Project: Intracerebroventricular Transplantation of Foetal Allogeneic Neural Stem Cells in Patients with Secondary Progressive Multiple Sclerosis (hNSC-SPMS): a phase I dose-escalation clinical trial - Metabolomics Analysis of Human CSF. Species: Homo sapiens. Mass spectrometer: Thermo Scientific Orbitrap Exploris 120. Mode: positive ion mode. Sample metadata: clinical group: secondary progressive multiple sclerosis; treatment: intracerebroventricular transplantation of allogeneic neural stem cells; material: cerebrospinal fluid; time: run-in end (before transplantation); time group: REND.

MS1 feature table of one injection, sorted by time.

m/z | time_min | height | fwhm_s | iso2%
343.131 | 2.80 | 1.6e5 | 2 | -
411.119 | 2.80 | 1.5e5 | 1 | -
359.029 | 2.80 | 1.2e5 | 2 | -
474.940 | 2.80 | 1.0e5 | 1 | -
535.171 | 2.80 | 9.2e4 | 1 | -
284.910 | 2.80 | 8.9e4 | 1 | -
442.290 | 2.80 | 8.7e4 | 1 | -
406.953 | 2.80 | 8.1e4 | 2 | -
354.895 | 2.80 | 7.6e4 | 1 | -
542.928 | 2.80 | 7.6e4 | 1 | -
578.266 | 2.80 | 7.2e4 | 1 | -
422.882 | 2.80 | 7.2e4 | 4 | -
567.892 | 2.80 | 7.1e4 | 12 | -
373.081 | 2.80 | 6.0e4 | 2 | -
243.942 | 2.80 | 5.9e4 | 2 | -
132.987 | 2.80 | 5.5e4 | 2 | -
256.962 | 2.80 | 5.3e4 | 2 | -
479.106 | 2.80 | 5.3e4 | 1 | -
338.965 | 2.80 | 5.2e4 | 1 | -
132.003 | 2.80 | 5.0e4 | 1 | -
947.156 | 2.80 | 5.0e4 | 2 | 72
136.048 | 2.80 | 4.5e4 | 3 | -
120.987 | 2.80 | 4.4e4 | 2 | -
486.147 | 2.81 | 8.2e5 | 1 | 20
415.037 | 2.81 | 4.3e5 | 1 | 22
447.100 | 2.81 | 2.0e5 | 2 | 18
553.100 | 2.81 | 1.6e5 | 5 | -
80.948 | 2.81 | 1.4e5 | 1 | -
382.045 | 2.81 | 1.1e5 | 1 | -
242.926 | 2.81 | 1.0e5 | 2 | -
141.959 | 2.81 | 6.2e4 | 2 | -
427.221 | 2.81 | 6.1e4 | 14 | -
326.967 | 2.81 | 6.0e4 | 1 | -
503.162 | 2.81 | 6.0e4 | 1 | -
927.172 | 2.81 | 6.0e4 | 2 | -
414.107 | 2.81 | 5.4e4 | 1 | -
162.907 | 2.81 | 4.8e4 | 1 | -
107.967 | 2.81 | 4.5e4 | 3 | -
575.413 | 2.81 | 6.7e5 | 3 | 6
925.172 | 2.81 | 8.4e4 | 2 | -
383.204 | 2.81 | 7.9e4 | 3 | -
300.055 | 2.81 | 5.5e4 | 2 | -
880.189 | 2.81 | 5.2e4 | 2 | -
763.084 | 2.82 | 1.9e5 | 1 | 56
711.129 | 2.82 | 7.4e4 | 2 | 57
717.079 | 2.82 | 7.1e4 | 1 | -
695.097 | 2.82 | 5.5e4 | 3 | -
820.191 | 2.82 | 5.2e4 | 5 | -
570.458 | 2.82 | 1.1e5 | 1 | -
380.277 | 2.82 | 9.4e4 | 1 | -
483.409 | 2.82 | 9.1e4 | 2 | -
312.326 | 2.82 | 7.7e4 | 3 | -
637.128 | 2.82 | 6.5e4 | 3 | -
526.432 | 2.83 | 2.3e5 | 2 | -
505.087 | 2.83 | 1.3e5 | 1 | 31
782.189 | 2.83 | 5.6e4 | 2 | -
685.436 | 2.83 | 5.1e4 | 2 | -
709.148 | 2.83 | 4.8e4 | 1 | -
575.284 | 2.83 | 1.2e5 | 2 | -
713.107 | 2.83 | 8.9e4 | 1 | 31
451.340 | 2.83 | 8.2e4 | 2 | -
437.194 | 2.83 | 5.1e4 | 2 | -
113.071 | 2.84 | 4.8e5 | 1 | -
124.087 | 2.84 | 3.3e5 | 1 | -
140.068 | 2.84 | 3.1e5 | 3 | -
83.060 | 2.84 | 2.9e5 | 2 | -
360.324 | 2.84 | 2.4e5 | 2 | -
239.237 | 2.84 | 1.4e5 | 1 | -
427.245 | 2.84 | 8.6e4 | 1 | -
663.337 | 2.84 | 7.4e4 | 2 | -
624.848 | 2.84 | 6.3e4 | 12 | -
490.870 | 2.84 | 5.2e4 | 13 | -
425.288 | 2.84 | 7.5e5 | 1 | -
234.132 | 2.84 | 1.4e5 | 2 | -
353.266 | 2.84 | 1.4e5 | 2 | -
489.367 | 2.84 | 1.1e5 | 3 | -
619.310 | 2.84 | 8.1e4 | 2 | -
692.835 | 2.84 | 7.1e4 | 12 | -
841.062 | 2.84 | 7.1e4 | 1 | -
254.645 | 2.84 | 5.8e4 | 1 | -
358.244 | 2.84 | 5.3e4 | 1 | -
553.390 | 2.84 | 5.1e4 | 2 | -
707.363 | 2.84 | 4.6e4 | 2 | -
721.185 | 2.84 | 5.5e5 | 3 | 37
482.405 | 2.84 | 3.3e5 | 3 | -
785.147 | 2.84 | 3.2e5 | 3 | 50
635.130 | 2.84 | 1.9e5 | 4 | -
321.315 | 2.84 | 1.6e5 | 2 | -
667.177 | 2.84 | 1.2e5 | 5 | -
781.188 | 2.84 | 1.1e5 | 3 | -
768.118 | 2.84 | 8.0e4 | 2 | -
770.117 | 2.84 | 5.5e4 | 1 | -
420.332 | 2.84 | 5.3e4 | 1 | -
595.156 | 2.84 | 5.2e4 | 2 | -
760.823 | 2.84 | 5.0e4 | 3 | -
669.175 | 2.84 | 4.7e4 | 3 | -
780.192 | 2.84 | 4.6e4 | 2 | -
716.230 | 2.85 | 3.5e5 | 2 | 43
872.182 | 2.85 | 1.6e5 | 2 | -
593.158 | 2.85 | 1.2e5 | 2 | -
877.268 | 2.85 | 1.2e5 | 1 | -
350.327 | 2.85 | 1.0e5 | 1 | -
123.964 | 2.85 | 8.6e4 | 1 | -
651.125 | 2.85 | 6.5e4 | 1 | -
444.338 | 2.85 | 6.9e5 | 3 | -
438.379 | 2.85 | 3.5e5 | 3 | -
247.167 | 2.85 | 3.4e5 | 4 | -
394.353 | 2.85 | 3.1e5 | 2 | -
879.285 | 2.85 | 1.6e5 | 1 | -
878.285 | 2.85 | 1.6e5 | 1 | -
675.677 | 2.85 | 1.5e5 | 2 | -
174.128 | 2.85 | 1.5e5 | 1 | -
145.986 | 2.85 | 1.2e5 | 2 | -
876.268 | 2.85 | 1.1e5 | 2 | -
311.255 | 2.85 | 1.1e5 | 1 | -
727.123 | 2.85 | 1.1e5 | 2 | -
103.956 | 2.85 | 8.8e4 | 1 | -
819.212 | 2.86 | 1.1e5 | 2 | -
167.055 | 2.86 | 7.8e5 | 1 | -
224.063 | 2.87 | 7.5e5 | 2 | -
585.205 | 2.87 | 4.5e5 | 2 | -
322.078 | 2.87 | 4.4e5 | 2 | -
315.093 | 2.87 | 3.3e5 | 2 | -
147.064 | 2.87 | 1.9e5 | 2 | -
147.066 | 2.87 | 1.8e5 | 2 | -
225.043 | 2.87 | 1.7e5 | 2 | -
261.131 | 2.87 | 1.3e5 | 2 | -
282.051 | 2.87 | 1.1e5 | 1 | -
375.095 | 2.87 | 7.8e5 | 2 | -
617.091 | 2.87 | 5.5e5 | 2 | -
543.101 | 2.87 | 5.2e5 | 1 | -
578.104 | 2.87 | 4.0e5 | 3 | -
73.046 | 2.87 | 3.8e5 | 2 | -
298.082 | 2.87 | 3.6e5 | 2 | -
536.167 | 2.87 | 2.9e5 | 2 | -
568.192 | 2.87 | 2.8e5 | 2 | -
300.061 | 2.87 | 2.8e5 | 2 | -
139.908 | 2.87 | 2.5e5 | 1 | -
871.181 | 2.87 | 2.4e5 | 5 | -
389.112 | 2.87 | 2.3e5 | 3 | -
264.090 | 2.87 | 2.1e5 | 2 | -
217.105 | 2.87 | 1.0e5 | 4 | -
429.089 | 2.88 | 1.7e5 | 4 | -
191.071 | 2.88 | 1.7e5 | 2 | -
207.031 | 2.88 | 1.2e5 | 1 | -
541.144 | 2.88 | 3.7e5 | 2 | -
299.079 | 2.88 | 2.3e5 | 2 | -
168.055 | 2.88 | 2.2e5 | 2 | -
150.044 | 2.88 | 2.2e5 | 2 | -
695.106 | 2.88 | 2.0e5 | 2 | -
357.067 | 2.88 | 6.2e5 | 2 | -
308.026 | 2.88 | 3.6e5 | 2 | -
169.052 | 2.88 | 1.6e5 | 2 | -
877.189 | 2.89 | 6.4e5 | 4 | 49
546.080 | 2.89 | 6.4e5 | 1 | -
540.125 | 2.89 | 3.0e5 | 1 | -
721.186 | 2.89 | 2.2e5 | 1 | -
709.149 | 2.90 | 4.7e5 | 2 | 48
451.340 | 2.90 | 4.5e5 | 1 | -
878.283 | 2.90 | 2.3e5 | 1 | -
709.168 | 2.90 | 2.2e5 | 1 | -
411.094 | 2.90 | 2.1e5 | 13 | -
872.182 | 2.90 | 1.8e5 | 1 | -
711.128 | 2.90 | 1.7e5 | 1 | -
727.123 | 2.90 | 1.7e5 | 1 | -
352.321 | 2.90 | 1.4e5 | 1 | -
703.215 | 2.90 | 1.0e5 | 1 | -
880.282 | 2.90 | 1.0e5 | 1 | -
713.126 | 2.90 | 7.0e4 | 1 | -
465.128 | 2.90 | 2.9e5 | 1 | -
80.037 | 2.90 | 2.3e5 | 2 | -
876.267 | 2.90 | 2.1e5 | 1 | -
492.403 | 2.90 | 2.0e5 | 2 | -
667.177 | 2.90 | 1.1e5 | 1 | -
799.183 | 2.90 | 6.8e4 | 1 | -
597.202 | 2.90 | 5.5e4 | 1 | -
80.948 | 2.90 | 5.2e4 | 5 | -
845.113 | 2.91 | 7.3e5 | 3 | 53
420.885 | 2.91 | 1.8e5 | 9 | -
422.882 | 2.91 | 6.6e4 | 2 | -
595.155 | 2.91 | 4.5e4 | 1 | -
566.889 | 2.91 | 8.3e5 | 9 | -
634.876 | 2.91 | 5.7e5 | 3 | 5
702.864 | 2.91 | 5.1e5 | 10 | -
838.839 | 2.91 | 2.9e5 | 9 | -
358.244 | 2.91 | 1.9e5 | 2 | -
352.898 | 2.91 | 1.7e5 | 8 | -
488.873 | 2.91 | 1.6e5 | 8 | -
556.860 | 2.91 | 1.3e5 | 2 | -
499.905 | 2.91 | 1.1e5 | 8 | -
624.847 | 2.91 | 1.0e5 | 3 | -
692.835 | 2.91 | 8.1e4 | 9 | -
67.042 | 2.91 | 6.8e4 | 1 | -
760.822 | 2.91 | 6.5e4 | 3 | -
736.858 | 2.91 | 5.9e4 | 2 | -
490.870 | 2.91 | 4.9e4 | 2 | -
421.254 | 2.92 | 3.4e5 | 2 | -
683.544 | 2.92 | 3.4e5 | 2 | -
378.757 | 2.92 | 5.7e4 | 2 | -
804.845 | 2.92 | 5.0e4 | 2 | -
239.237 | 2.93 | 2.2e5 | 2 | -
234.132 | 2.93 | 1.5e5 | 2 | -
140.068 | 2.93 | 3.3e5 | 4 | -
357.147 | 2.93 | 1.3e5 | 4 | -
785.147 | 2.94 | 4.9e5 | 1 | 39
124.087 | 2.94 | 4.6e5 | 1 | -
355.070 | 2.94 | 3.3e5 | 2 | -
83.060 | 2.94 | 3.1e5 | 1 | -
669.156 | 2.94 | 2.6e5 | 1 | 44
727.123 | 2.94 | 2.5e5 | 1 | 33
447.100 | 2.94 | 1.2e5 | 2 | 24
356.069 | 2.94 | 1.0e5 | 2 | -
437.194 | 2.94 | 5.9e4 | 2 | -
383.204 | 2.94 | 5.7e4 | 22 | -
322.078 | 2.94 | 5.7e4 | 2 | -
651.125 | 2.94 | 4.8e4 | 2 | -
355.282 | 2.94 | 3.1e5 | 1 | -
917.153 | 2.94 | 2.6e5 | 3 | 63
635.130 | 2.94 | 2.4e5 | 2 | 37
732.225 | 2.94 | 2.2e5 | 1 | 34
877.189 | 2.94 | 1.6e5 | 2 | 74
878.284 | 2.94 | 1.6e5 | 2 | 54
731.131 | 2.94 | 1.4e5 | 1 | -
725.123 | 2.94 | 1.3e5 | 1 | -
732.131 | 2.94 | 1.2e5 | 1 | -
425.135 | 2.94 | 5.8e4 | 5 | -
630.175 | 2.94 | 5.7e4 | 1 | -
357.067 | 2.94 | 5.7e4 | 3 | -
581.114 | 2.94 | 5.5e4 | 2 | -
876.267 | 2.94 | 5.5e4 | 2 | -
721.185 | 2.94 | 5.3e4 | 6 | -
598.148 | 2.94 | 5.0e4 | 2 | -
412.093 | 2.94 | 4.7e4 | 9 | -
582.208 | 2.95 | 2.0e5 | 5 | 26
481.157 | 2.95 | 5.7e4 | 6 | -
877.268 | 2.95 | 5.7e4 | 3 | -
141.959 | 2.95 | 5.0e4 | 6 | -
913.198 | 2.95 | 1.3e5 | 3 | 48
113.071 | 2.96 | 8.0e5 | 1 | -
99.055 | 2.96 | 7.6e5 | 4 | -
124.087 | 2.96 | 7.6e5 | 1 | -
83.060 | 2.96 | 7.0e5 | 1 | -
87.092 | 2.96 | 2.0e5 | 1 | -
128.118 | 2.96 | 1.9e5 | 3 | -
912.198 | 2.96 | 1.4e5 | 4 | -
97.076 | 2.96 | 1.4e5 | 2 | -
101.071 | 2.96 | 1.3e5 | 2 | -
635.149 | 2.96 | 1.2e5 | 6 | -
121.966 | 2.96 | 1.2e5 | 19 | -
218.920 | 2.96 | 1.0e5 | 9 | -
95.061 | 2.96 | 7.8e4 | 4 | -
112.087 | 2.96 | 6.3e4 | 4 | -
108.068 | 2.96 | 5.8e4 | 3 | -
880.827 | 2.96 | 5.3e4 | 7 | -
427.221 | 2.96 | 4.7e4 | 22 | -
354.895 | 2.96 | 4.6e4 | 9 | -
247.167 | 2.96 | 3.1e5 | 7 | -
871.181 | 2.96 | 1.8e5 | 3 | -
174.128 | 2.96 | 1.3e5 | 23 | -
776.233 | 2.96 | 7.1e4 | 4 | -
376.319 | 2.97 | 6.6e5 | 2 | -
354.337 | 2.97 | 1.9e5 | 3 | -
872.181 | 2.97 | 1.6e5 | 3 | 45
480.157 | 2.97 | 1.6e5 | 11 | -
488.109 | 2.97 | 1.2e5 | 7 | -
840.157 | 2.97 | 1.1e5 | 2 | -
378.334 | 2.97 | 1.0e5 | 2 | -
842.157 | 2.97 | 8.1e4 | 2 | -
228.956 | 2.97 | 7.7e4 | 9 | -
438.288 | 2.97 | 6.1e4 | 1 | -
633.455 | 2.97 | 5.4e4 | 4 | -
577.103 | 2.97 | 5.2e4 | 4 | -
374.303 | 2.97 | 1.9e5 | 2 | -
781.188 | 2.97 | 1.8e5 | 4 | 46
575.106 | 2.97 | 1.4e5 | 4 | -
171.149 | 2.97 | 6.8e4 | 22 | -
619.099 | 2.97 | 6.9e5 | 2 | 31
614.143 | 2.97 | 3.0e5 | 2 | 33
584.474 | 2.97 | 6.9e4 | 4 | -
100.076 | 2.97 | 5.2e4 | 22 | -
540.890 | 2.98 | 3.5e5 | 7 | -
472.902 | 2.98 | 2.8e5 | 7 | -
589.429 | 2.98 | 1.6e5 | 3 | -
687.167 | 2.98 | 8.1e4 | 2 | 43
597.117 | 2.98 | 6.5e4 | 2 | -
474.940 | 2.98 | 5.8e4 | 5 | -
294.939 | 2.98 | 7.5e5 | 9 | -
110.020 | 2.98 | 5.1e5 | 23 | -
799.162 | 2.98 | 4.0e5 | 3 | 47
608.877 | 2.98 | 2.9e5 | 7 | -
69.045 | 2.98 | 1.2e5 | 7 | -
576.106 | 2.98 | 6.9e4 | 4 | -
88.076 | 2.98 | 6.0e4 | 22 | -
432.918 | 2.98 | 5.5e4 | 7 | -
707.170 | 2.99 | 5.7e5 | 7 | -
795.205 | 2.99 | 1.8e5 | 4 | 41
794.207 | 2.99 | 1.6e5 | 3 | -
111.020 | 2.99 | 1.4e5 | 21 | -
335.256 | 2.99 | 1.0e5 | 2 | -
103.956 | 2.99 | 6.5e4 | 7 | -
429.089 | 2.99 | 3.5e5 | 2 | 19
100.112 | 2.99 | 6.1e4 | 6 | -
357.049 | 2.99 | 5.2e4 | 2 | -
110.522 | 2.99 | 4.7e4 | 2 | -
447.100 | 3.00 | 2.7e5 | 2 | 21
545.403 | 3.00 | 2.5e5 | 4 | -
725.123 | 3.00 | 1.9e5 | 2 | 62
669.156 | 3.00 | 1.5e5 | 2 | -
540.447 | 3.00 | 1.2e5 | 3 | -
627.120 | 3.00 | 9.1e4 | 5 | 43
676.865 | 3.00 | 8.7e4 | 7 | -
150.128 | 3.00 | 4.6e4 | 22 | -
731.131 | 3.00 | 1.6e5 | 1 | 50
732.225 | 3.00 | 1.3e5 | 2 | 43
671.154 | 3.00 | 7.0e4 | 2 | -
636.149 | 3.00 | 4.8e4 | 6 | -
790.249 | 3.00 | 4.7e4 | 5 | -
730.209 | 3.00 | 4.6e4 | 1 | -
501.377 | 3.01 | 4.7e5 | 2 | 5
297.290 | 3.01 | 2.5e5 | 1 | -
496.421 | 3.01 | 1.3e5 | 4 | -
147.984 | 3.01 | 7.3e4 | 6 | -
165.113 | 3.01 | 5.4e4 | 1 | -
702.214 | 3.01 | 2.7e5 | 7 | -
80.050 | 3.02 | 7.4e5 | 22 | -
74.096 | 3.02 | 7.3e5 | 10 | -
130.159 | 3.02 | 1.4e5 | 26 | -
135.003 | 3.02 | 1.3e5 | 7 | -
145.986 | 3.02 | 1.3e5 | 22 | -
182.985 | 3.02 | 1.1e5 | 7 | -
154.990 | 3.02 | 8.4e4 | 21 | -
109.522 | 3.02 | 4.8e4 | 4 | -
243.942 | 3.02 | 4.7e4 | 7 | -
619.099 | 3.02 | 3.1e5 | 2 | 33
685.187 | 3.02 | 1.5e5 | 4 | 34
452.395 | 3.02 | 1.0e5 | 2 | -
614.143 | 3.02 | 7.2e4 | 2 | -
109.023 | 3.02 | 5.1e4 | 3 | -
797.183 | 3.02 | 3.6e5 | 2 | 45
775.157 | 3.02 | 2.6e5 | 3 | 44
83.061 | 3.02 | 1.8e5 | 1 | -
408.368 | 3.03 | 1.7e5 | 2 | -
792.227 | 3.03 | 9.4e4 | 2 | 50
265.253 | 3.04 | 4.4e5 | 2 | -
845.113 | 3.04 | 2.8e5 | 3 | 50
455.335 | 3.04 | 1.8e5 | 2 | -
247.242 | 3.04 | 1.1e5 | 2 | -
563.551 | 3.04 | 9.8e4 | 1 | -
860.165 | 3.04 | 6.0e4 | 3 | -
369.298 | 3.04 | 6.9e5 | 2 | 2
403.233 | 3.04 | 5.0e5 | 12 | -
695.096 | 3.04 | 8.1e4 | 3 | -
329.160 | 3.04 | 7.6e4 | 6 | -
633.455 | 3.05 | 5.9e4 | 1 | -
639.101 | 3.05 | 1.9e5 | 2 | 29
325.271 | 3.05 | 6.8e4 | 5 | -
651.104 | 3.05 | 5.9e4 | 1 | -
114.074 | 3.06 | 5.7e5 | 1 | -
523.098 | 3.06 | 5.2e5 | 1 | 21
725.099 | 3.06 | 5.0e5 | 2 | 37
861.074 | 3.06 | 1.5e5 | 2 | 30
579.106 | 3.06 | 1.3e5 | 4 | 32
613.148 | 3.06 | 1.2e5 | 2 | -
563.075 | 3.06 | 9.9e4 | 2 | -
618.153 | 3.06 | 9.6e4 | 2 | 35
475.004 | 3.06 | 8.4e4 | 2 | -
546.114 | 3.06 | 7.9e4 | 1 | -
929.061 | 3.06 | 6.8e4 | 2 | 33
793.086 | 3.06 | 6.3e4 | 1 | -
507.066 | 3.06 | 6.1e4 | 2 | -
567.061 | 3.06 | 5.7e4 | 2 | -
375.064 | 3.06 | 5.5e4 | 2 | -
83.060 | 3.06 | 4.6e5 | 1 | -
87.092 | 3.06 | 2.8e5 | 1 | -
128.118 | 3.06 | 2.4e5 | 4 | -
111.092 | 3.06 | 1.5e5 | 2 | -
840.158 | 3.06 | 1.3e5 | 3 | 62
711.128 | 3.06 | 8.9e4 | 1 | 49
573.147 | 3.06 | 8.7e4 | 2 | 26
764.160 | 3.06 | 8.6e4 | 2 | 61
589.429 | 3.06 | 7.9e4 | 2 | -
82.048 | 3.06 | 6.3e4 | 4 | -
151.097 | 3.06 | 4.6e4 | 2 | -
769.115 | 3.06 | 6.3e4 | 2 | 39
644.190 | 3.07 | 5.1e5 | 1 | 34
671.221 | 3.07 | 4.5e4 | 1 | -
745.154 | 3.08 | 3.1e5 | 3 | 48
545.403 | 3.08 | 9.6e4 | 2 | -
906.827 | 3.08 | 5.6e4 | 5 | -
905.080 | 3.08 | 4.5e4 | 2 | 59
835.124 | 3.08 | 1.7e5 | 2 | 45
762.181 | 3.08 | 7.9e4 | 3 | 49
727.144 | 3.08 | 7.9e4 | 3 | -
364.342 | 3.09 | 9.1e4 | 2 | -
141.102 | 3.09 | 6.5e4 | 12 | -
799.162 | 3.09 | 7.8e5 | 3 | 48
619.099 | 3.09 | 7.3e5 | 2 | 35
783.167 | 3.09 | 4.6e5 | 3 | 44
794.207 | 3.09 | 2.9e5 | 3 | 56
695.097 | 3.09 | 2.1e5 | 2 | 37
